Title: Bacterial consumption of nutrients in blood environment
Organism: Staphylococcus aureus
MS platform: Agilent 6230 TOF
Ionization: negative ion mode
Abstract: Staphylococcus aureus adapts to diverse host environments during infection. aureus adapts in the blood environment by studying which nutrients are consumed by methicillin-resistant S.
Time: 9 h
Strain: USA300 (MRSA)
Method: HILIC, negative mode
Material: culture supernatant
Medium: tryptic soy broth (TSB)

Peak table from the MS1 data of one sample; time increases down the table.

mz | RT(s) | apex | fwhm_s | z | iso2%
448.228 | 307 | 3.1e4 | 5 | - | -
682.376 | 307 | 2.6e4 | 4 | - | -
661.380 | 307 | 2.0e4 | 15 | - | -
649.356 | 307 | 1.5e4 | 4 | - | -
452.191 | 307 | 1.1e4 | 7 | - | -
1122.615 | 307 | 9.3e3 | 3 | - | -
748.401 | 307 | 8.9e3 | 5 | - | -
704.383 | 307 | 8.8e3 | 4 | - | -
778.392 | 307 | 8.3e3 | 4 | - | -
775.431 | 307 | 7.0e3 | 4 | - | -
504.298 | 308 | 4.4e4 | 6 | - | -
714.435 | 308 | 3.0e4 | 5 | - | -
767.464 | 308 | 1.8e4 | 4 | - | -
843.477 | 308 | 1.4e4 | 5 | - | -
790.430 | 308 | 1.3e4 | 6 | - | -
372.140 | 308 | 8.4e3 | 7 | - | -
710.438 | 309 | 1.1e4 | 4 | - | -
337.062 | 309 | 7.0e3 | 6 | - | -
378.917 | 309 | 6.9e3 | 346 | - | -
397.244 | 310 | 4.6e4 | 5 | - | -
437.271 | 310 | 2.4e4 | 8 | - | -
482.296 | 310 | 2.2e4 | 4 | - | -
357.210 | 310 | 1.5e4 | 8 | - | -
284.160 | 311 | 4.1e4 | 4 | - | -
304.149 | 311 | 4.0e4 | 9 | - | -
451.217 | 311 | 4.0e4 | 3 | - | -
551.318 | 311 | 3.9e4 | 4 | - | -
159.076 | 311 | 3.4e4 | 4 | - | -
295.139 | 311 | 3.2e4 | 4 | - | -
260.125 | 311 | 2.5e4 | 3 | - | -
274.140 | 311 | 2.0e4 | 5 | - | -
189.087 | 311 | 1.8e4 | 4 | - | -
281.110 | 311 | 1.5e4 | 3 | - | -
271.090 | 311 | 1.1e4 | 3 | - | -
214.032 | 312 | 3.6e4 | 5 | - | -
236.014 | 312 | 2.8e4 | 4 | - | -
304.001 | 312 | 2.7e4 | 4 | - | -
162.068 | 312 | 2.5e4 | 4 | - | -
371.989 | 312 | 2.5e4 | 4 | - | -
439.976 | 312 | 2.2e4 | 4 | - | -
507.964 | 312 | 2.1e4 | 4 | - | -
643.938 | 312 | 1.9e4 | 4 | - | -
575.951 | 312 | 1.9e4 | 4 | - | -
711.926 | 312 | 1.8e4 | 3 | - | -
847.901 | 312 | 1.3e4 | 3 | - | -
200.016 | 312 | 7.2e3 | 7 | - | -
289.986 | 312 | 7.0e3 | 4 | - | -
257.075 | 312 | 5.8e3 | 6 | - | -
629.923 | 312 | 5.7e3 | 4 | - | -
815.286 | 312 | 5.2e3 | 5 | - | -
996.821 | 314 | 4.5e4 | 25 | 1 | -
1064.808 | 314 | 3.9e4 | 24 | 1 | -
1132.796 | 314 | 3.5e4 | 23 | 1 | -
826.853 | 314 | 2.5e4 | 25 | 1 | -
622.891 | 314 | 2.4e4 | 49 | - | -
962.828 | 314 | 2.2e4 | 6 | 1 | -
1030.815 | 314 | 1.8e4 | 23 | 1 | -
1098.803 | 314 | 1.8e4 | 6 | - | -
725.374 | 314 | 1.0e4 | 30 | - | -
759.368 | 314 | 9.6e3 | 28 | 2 | -
997.323 | 314 | 9.5e3 | 6 | 2 | -
827.355 | 314 | 9.1e3 | 45 | - | -
657.386 | 314 | 8.9e3 | 24 | - | -
1065.310 | 314 | 8.8e3 | 5 | 2 | -
861.349 | 314 | 8.7e3 | 27 | - | -
929.336 | 314 | 8.5e3 | 25 | 2 | -
1133.296 | 314 | 7.2e3 | 5 | 2 | -
554.904 | 314 | 7.1e3 | 41 | - | -
1099.305 | 314 | 6.9e3 | 5 | - | -
623.393 | 314 | 6.3e3 | 49 | - | -
690.878 | 315 | 2.9e4 | 46 | 1 | -
758.865 | 315 | 2.7e4 | 50 | 1 | -
295.051 | 315 | 1.4e4 | 5 | - | -
363.038 | 315 | 9.3e3 | 5 | - | -
793.361 | 315 | 9.1e3 | 26 | 2 | -
318.067 | 315 | 8.1e3 | 4 | - | -
691.380 | 315 | 7.6e3 | 50 | 2 | -
1100.345 | 316 | 1.1e4 | 8 | 1 | -
525.231 | 316 | 9.8e3 | 5 | - | -
1168.332 | 316 | 9.4e3 | 8 | 1 | -
840.334 | 316 | 7.8e3 | 11 | - | -
428.112 | 316 | 7.8e3 | 6 | - | -
386.054 | 316 | 7.5e3 | 4 | - | -
593.215 | 316 | 6.2e3 | 5 | - | -
727.957 | 317 | 3.5e4 | 5 | 1 | -
863.933 | 317 | 2.3e4 | 5 | 1 | -
999.906 | 317 | 1.7e4 | 5 | - | -
238.930 | 317 | 1.5e4 | 8 | - | -
828.395 | 317 | 1.5e4 | 6 | - | -
998.363 | 317 | 1.4e4 | 7 | 1 | -
964.369 | 317 | 1.4e4 | 6 | 1 | -
930.376 | 317 | 1.2e4 | 7 | - | -
862.390 | 317 | 1.2e4 | 8 | - | -
658.426 | 317 | 1.2e4 | 6 | - | -
1032.356 | 317 | 1.1e4 | 8 | 1 | -
692.419 | 317 | 1.1e4 | 6 | - | -
1066.350 | 317 | 1.0e4 | 8 | 2 | -
998.863 | 317 | 6.9e3 | 5 | - | -
896.887 | 317 | 6.2e3 | 8 | - | -
964.874 | 317 | 5.6e3 | 6 | - | -
